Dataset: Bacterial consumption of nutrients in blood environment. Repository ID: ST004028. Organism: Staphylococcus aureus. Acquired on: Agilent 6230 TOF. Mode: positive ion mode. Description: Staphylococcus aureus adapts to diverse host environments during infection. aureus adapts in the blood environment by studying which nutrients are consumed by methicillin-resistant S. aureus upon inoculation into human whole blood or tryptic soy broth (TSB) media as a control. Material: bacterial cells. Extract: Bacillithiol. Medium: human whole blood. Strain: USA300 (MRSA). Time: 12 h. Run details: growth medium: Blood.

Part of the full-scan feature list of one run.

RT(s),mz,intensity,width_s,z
729,67.523,1.3e4,30,-
729,68.022,1.2e4,26,-
729,53.017,1.1e4,30,-
729,279.168,9.2e3,7,-
729,300.220,9.1e3,7,-
729,541.286,9.0e3,4,-
730,83.000,4.4e4,9,-
730,182.993,4.2e4,7,-
730,95.047,4.2e4,28,-
730,61.527,4.0e4,30,-
730,169.068,3.8e4,12,-
730,299.051,3.8e4,22,-
730,151.037,3.7e4,35,-
730,76.030,3.2e4,33,-
730,134.574,3.1e4,34,-
730,74.037,3.1e4,11,-
730,128.026,3.0e4,6,-
730,74.529,2.9e4,33,-
730,114.560,2.7e4,26,-
730,192.064,2.4e4,19,-
730,85.035,2.3e4,24,-
730,282.039,2.3e4,26,-
730,123.570,1.9e4,19,-
730,216.095,1.7e4,4,-
730,412.193,1.7e4,7,3
730,92.532,1.6e4,40,-
730,62.024,1.6e4,36,-
730,104.055,1.5e4,28,-
730,67.525,1.4e4,19,-
730,182.134,1.2e4,8,-
730,199.082,1.1e4,4,-
730,283.040,9.2e3,19,-
730,426.221,7.8e3,15,-
731,226.017,3.9e4,8,-
731,112.020,3.5e4,11,-
731,241.040,3.1e4,12,-
731,129.025,2.9e4,37,-
731,132.074,2.7e4,32,-
731,70.534,2.6e4,35,-
731,197.080,2.5e4,14,-
731,76.530,2.3e4,36,-
731,176.557,2.0e4,10,-
731,132.575,1.9e4,6,-
731,228.015,1.6e4,6,-
731,409.194,1.5e4,16,-
731,186.988,1.5e4,10,-
731,329.971,1.4e4,9,-
731,350.327,1.3e4,205,-
731,251.187,1.2e4,10,-
731,126.567,9.1e3,7,-
731,482.280,8.9e3,15,-
732,91.510,3.8e4,37,-
732,75.017,3.7e4,19,-
732,184.990,3.1e4,9,-
732,215.096,2.5e4,29,-
732,353.129,1.9e4,18,-
732,301.055,1.5e4,9,-
732,113.040,1.2e4,7,-
732,143.962,1.1e4,7,-
733,344.055,8.6e3,12,-
734,285.114,1.2e4,35,-
734,319.159,9.8e3,6,-
734,135.102,9.8e3,8,-
734,172.117,8.7e3,7,-
734,318.032,8.0e3,10,-
735,164.038,3.6e4,32,-
735,447.148,2.0e4,25,-
735,213.569,1.8e4,23,-
735,391.081,1.7e4,23,-
735,151.572,1.2e4,60,-
735,310.061,1.1e4,20,-
735,267.107,9.2e3,5,-
735,218.075,8.6e3,19,-
735,415.298,8.1e3,7,-
736,105.998,1.6e4,32,-
736,322.190,1.3e4,11,-
736,135.069,1.3e4,34,-
736,149.577,1.2e4,44,-
736,255.098,1.1e4,9,-
736,142.116,1.1e4,23,-
736,327.115,1.0e4,10,-
737,229.094,1.9e4,8,-
737,168.584,1.8e4,10,-
737,288.120,1.7e4,9,-
737,216.087,1.6e4,9,-
737,305.147,8.6e3,10,-
737,133.562,8.4e3,11,-
737,62.524,8.2e3,23,-
737,249.530,8.0e3,21,-
738,129.091,3.2e4,20,-
738,155.530,2.8e4,29,-
738,317.038,2.7e4,31,-
738,217.103,2.0e4,28,-
738,126.508,2.0e4,28,-
738,216.090,1.6e4,16,-
738,273.117,1.4e4,22,-
738,135.516,1.3e4,28,-
738,285.118,1.3e4,9,-
738,182.139,1.2e4,8,-
738,196.556,1.1e4,25,-
738,241.207,1.1e4,12,-
738,265.101,9.8e3,24,-
738,126.569,8.8e3,5,-
738,301.116,8.7e3,24,-
738,273.164,8.6e3,14,-
739,298.015,4.5e4,30,-
739,316.029,2.5e4,34,-
739,232.107,2.3e4,31,-
739,188.057,2.0e4,9,-
739,176.551,1.9e4,22,-
739,194.061,1.3e4,32,-
739,287.083,1.3e4,9,-
739,208.563,1.2e4,31,-
739,281.002,1.2e4,18,-
739,191.547,1.0e4,35,-
739,198.945,9.7e3,24,-
739,344.048,8.1e3,26,-
740,256.991,3.0e4,24,-
740,294.215,2.9e4,16,-
740,167.536,2.3e4,32,-
740,130.008,2.2e4,14,-
740,185.554,2.0e4,22,-
740,303.036,1.8e4,17,-
740,177.049,1.7e4,25,-
740,92.534,1.5e4,14,-
740,177.092,1.5e4,24,-
740,356.055,1.3e4,34,-
740,222.076,1.2e4,21,-
740,358.992,7.8e3,24,-
741,134.059,3.3e4,44,-
741,205.056,3.1e4,14,-
741,140.574,2.9e4,36,-
741,283.104,2.3e4,11,-
741,196.038,1.4e4,22,-
741,164.537,1.2e4,30,-
741,142.070,1.1e4,13,-
741,266.083,1.1e4,30,-
741,266.177,1.0e4,19,-
741,221.122,1.0e4,26,-
741,74.059,9.9e3,6,-
741,228.504,9.8e3,8,-
741,136.015,9.8e3,29,-
741,430.255,9.0e3,11,-
741,200.561,8.5e3,8,-
741,113.002,8.2e3,4,-
742,265.183,4.2e4,20,-
742,115.044,4.0e4,55,-
742,317.132,3.4e4,37,-
742,205.051,3.0e4,32,-
742,300.115,2.4e4,38,-
742,372.035,2.1e4,33,-
742,114.060,1.8e4,21,-
742,155.010,1.6e4,13,-
742,163.584,1.5e4,14,-
742,113.982,1.4e4,32,-
742,249.015,1.4e4,16,-
742,266.030,1.3e4,34,-
742,286.542,1.2e4,30,-
742,113.048,1.2e4,5,-
742,302.133,1.1e4,31,-
742,143.507,1.1e4,19,-
742,355.019,1.0e4,29,-
742,301.998,9.1e3,10,-
742,265.034,8.4e3,28,-
743,221.564,4.5e4,16,-
743,203.061,4.5e4,35,-
743,258.069,4.2e4,53,-
743,289.102,3.8e4,38,-
743,116.055,3.4e4,32,-
743,263.090,3.4e4,39,-
743,100.537,3.2e4,33,-
743,204.547,3.1e4,29,-
743,144.066,2.9e4,34,-
743,134.499,2.5e4,16,-
743,56.977,2.2e4,57,-
743,147.004,2.2e4,34,-
743,272.088,2.1e4,37,-
743,63.509,1.8e4,21,-
743,71.512,1.8e4,34,-
743,271.102,1.7e4,70,-
743,171.047,1.6e4,12,-
743,196.041,1.5e4,24,-
743,130.073,1.4e4,18,-
743,121.557,1.1e4,38,-
743,190.988,1.1e4,8,-
743,255.954,1.0e4,19,-
743,194.990,9.9e3,10,-
743,460.967,9.6e3,30,-
743,150.519,9.3e3,32,-
743,255.103,9.3e3,11,-
743,269.527,8.6e3,25,-
743,337.970,8.5e3,5,-
744,221.562,4.3e4,31,-
744,163.520,4.0e4,30,-
744,246.073,3.0e4,34,-
744,175.525,3.0e4,29,-
744,214.922,2.8e4,30,-
744,389.048,2.5e4,34,-
744,300.117,2.4e4,26,-
744,283.102,2.3e4,61,-
744,179.541,1.9e4,34,-
744,114.016,1.5e4,28,-
744,295.051,1.1e4,21,-
744,319.148,1.0e4,28,-
744,255.951,9.7e3,13,-
744,93.506,9.2e3,18,-
744,77.512,8.3e3,19,-
744,377.054,7.8e3,15,-
744,374.056,7.8e3,17,-
745,217.046,3.7e4,51,-
745,134.497,2.6e4,30,-
745,237.010,1.6e4,41,-
745,296.978,1.5e4,26,-
745,257.523,1.5e4,28,-
745,277.104,1.4e4,23,-
745,252.023,1.3e4,26,-
745,69.985,1.3e4,38,-
745,360.033,9.7e3,32,-
745,375.079,9.2e3,9,-
745,150.572,8.4e3,35,-
745,218.070,8.3e3,17,-
745,256.099,8.1e3,14,-
745,388.004,8.0e3,43,-
746,151.072,4.2e4,33,-
746,130.005,2.2e4,33,-
746,229.054,1.6e4,8,-
746,132.572,1.4e4,23,-
746,444.987,9.5e3,28,-
746,191.550,9.2e3,12,-
746,133.560,8.4e3,18,-
746,186.988,8.4e3,5,-
747,299.045,2.2e4,14,-
747,262.107,2.0e4,25,-
747,163.589,1.7e4,12,-
747,373.069,1.6e4,34,-
747,132.568,1.3e4,10,-
747,128.952,8.9e3,31,-
747,182.134,8.6e3,5,-
747,293.052,8.4e3,9,-
748,246.122,2.3e4,22,-
748,159.018,2.0e4,23,-
748,241.052,2.0e4,8,-
748,249.100,1.5e4,31,-
748,211.038,1.5e4,16,-
748,300.034,1.3e4,15,-
748,301.051,1.1e4,9,-
748,113.039,1.1e4,7,-
748,276.094,1.0e4,23,-
748,141.961,8.8e3,32,-
748,219.111,8.3e3,5,-
749,149.075,3.5e4,37,-
749,192.062,1.9e4,34,-
749,287.077,9.5e3,15,-
749,185.597,8.3e3,28,-
750,211.089,2.0e4,16,-
750,200.043,1.6e4,6,-
750,224.017,1.4e4,11,-
750,92.993,1.1e4,53,-
750,219.059,1.1e4,34,-
750,322.193,1.1e4,10,-
750,329.976,1.0e4,7,-
750,339.038,8.6e3,24,-
751,278.034,1.5e4,44,-
751,329.973,1.0e4,21,-
751,361.065,9.0e3,5,-
752,241.042,1.9e4,16,-
752,200.039,1.5e4,10,-
752,249.012,1.4e4,8,-
752,310.055,1.1e4,9,-
752,207.990,1.1e4,14,-
752,228.507,8.1e3,8,-
752,255.951,7.8e3,12,-
753,198.126,1.8e4,15,-
753,322.187,1.3e4,18,-
754,112.549,1.6e4,15,-
754,226.972,8.8e3,34,-
754,235.085,8.0e3,7,-
755,333.027,1.7e4,27,-
755,274.996,1.3e4,12,-
755,241.206,1.2e4,11,-
756,113.044,1.1e4,6,-
756,213.566,1.1e4,11,-
756,293.047,9.6e3,10,-
757,83.045,5.0e4,7,-
757,142.081,9.0e3,4,-
758,273.111,1.0e4,9,-
759,252.019,1.5e4,25,-
760,217.108,1.3e4,6,-
760,226.976,9.1e3,7,-
761,161.131,5.0e4,10,-
761,333.036,1.9e4,23,-
761,162.145,1.2e4,34,-
761,446.265,1.2e4,7,-
762,152.950,8.1e3,41,-
763,157.169,1.8e4,10,-
763,215.101,1.7e4,6,-
764,89.105,3.4e4,8,-
764,113.100,2.9e4,7,-
764,182.070,1.6e4,8,-
764,310.046,1.3e4,28,-
765,354.055,8.4e3,10,-
766,399.148,9.9e3,7,-
766,223.199,9.8e3,5,-
766,326.049,8.9e3,14,-
767,460.284,1.4e4,7,-
767,147.979,1.1e4,9,-
768,205.158,2.1e4,5,-
768,266.167,1.5e4,8,-
769,293.098,9.3e3,9,-
770,247.185,1.6e4,7,-
770,206.167,1.4e4,6,-
771,144.110,1.7e4,10,-
771,250.108,1.1e4,7,-
771,365.172,9.0e3,26,-
772,369.067,3.8e4,31,-
772,104.112,2.3e4,5,-
772,113.107,2.2e4,20,-
772,58.066,1.8e4,14,-
772,276.998,1.8e4,25,-
772,235.011,1.4e4,22,-
772,62.060,8.0e3,25,-
773,335.036,3.2e4,35,-
773,193.078,2.2e4,15,-
773,274.998,1.8e4,32,-
773,295.045,1.4e4,7,-
773,196.080,1.4e4,15,-
773,357.062,9.4e3,9,-
773,343.068,8.7e3,16,-
774,352.052,4.6e4,32,1
774,228.102,3.8e4,19,-
774,126.102,2.9e4,8,-
774,350.055,2.3e4,29,-
774,367.069,1.9e4,32,-
774,248.094,1.8e4,67,-
774,293.044,1.6e4,15,-
774,232.110,1.5e4,6,-
774,234.184,1.2e4,5,-
774,313.009,1.1e4,10,-
774,277.098,1.0e4,38,-
774,340.048,9.9e3,27,-
774,307.034,9.8e3,30,-
774,222.099,9.7e3,12,-
774,113.047,9.6e3,23,-
774,359.014,9.3e3,21,-
774,132.573,9.3e3,20,-
774,303.036,8.9e3,9,-
774,226.987,8.7e3,9,-
774,192.948,8.3e3,11,-
774,371.005,8.2e3,13,-
774,329.981,7.8e3,10,-
775,197.076,4.2e4,24,-
775,328.967,3.1e4,31,-
775,211.088,3.0e4,19,-
775,116.528,2.9e4,7,-
775,387.007,2.8e4,38,-
775,369.992,2.3e4,31,-
775,141.034,2.1e4,55,-
775,170.064,1.5e4,15,-
775,262.103,1.3e4,21,-
775,295.040,1.3e4,28,-
775,171.072,1.2e4,14,-
775,147.011,1.2e4,5,-
775,179.541,1.2e4,10,-
775,224.020,1.1e4,12,-
775,326.052,1.1e4,16,-
775,378.958,1.1e4,13,-
775,283.033,1.1e4,32,-
775,318.024,1.1e4,39,-
775,140.955,9.9e3,8,-
775,158.078,9.7e3,33,-
775,389.033,9.7e3,12,-
775,648.374,9.6e3,10,2
775,345.018,8.9e3,12,-
775,218.062,8.1e3,12,-
775,163.580,7.8e3,13,-
775,305.098,7.8e3,10,-
776,137.068,2.6e4,53,-
776,129.028,2.1e4,19,-
776,205.056,2.0e4,13,-
776,215.105,2.0e4,13,-
776,317.120,2.0e4,14,-
776,237.090,1.7e4,14,-
776,112.552,1.5e4,15,-
776,322.185,1.4e4,10,-
776,159.012,1.4e4,13,-
776,189.059,1.4e4,20,-
776,233.972,1.2e4,29,-
776,235.976,1.1e4,9,-
776,283.035,1.1e4,11,-
776,288.112,1.0e4,21,-
776,219.063,8.9e3,16,-
776,68.996,8.9e3,15,-
776,337.045,8.8e3,10,-
776,327.072,8.7e3,16,-
777,203.060,2.6e4,13,-
777,302.968,1.5e4,83,-
777,249.096,1.1e4,7,-
777,104.059,8.9e3,16,-
777,181.985,8.7e3,6,-
777,142.071,8.2e3,5,-
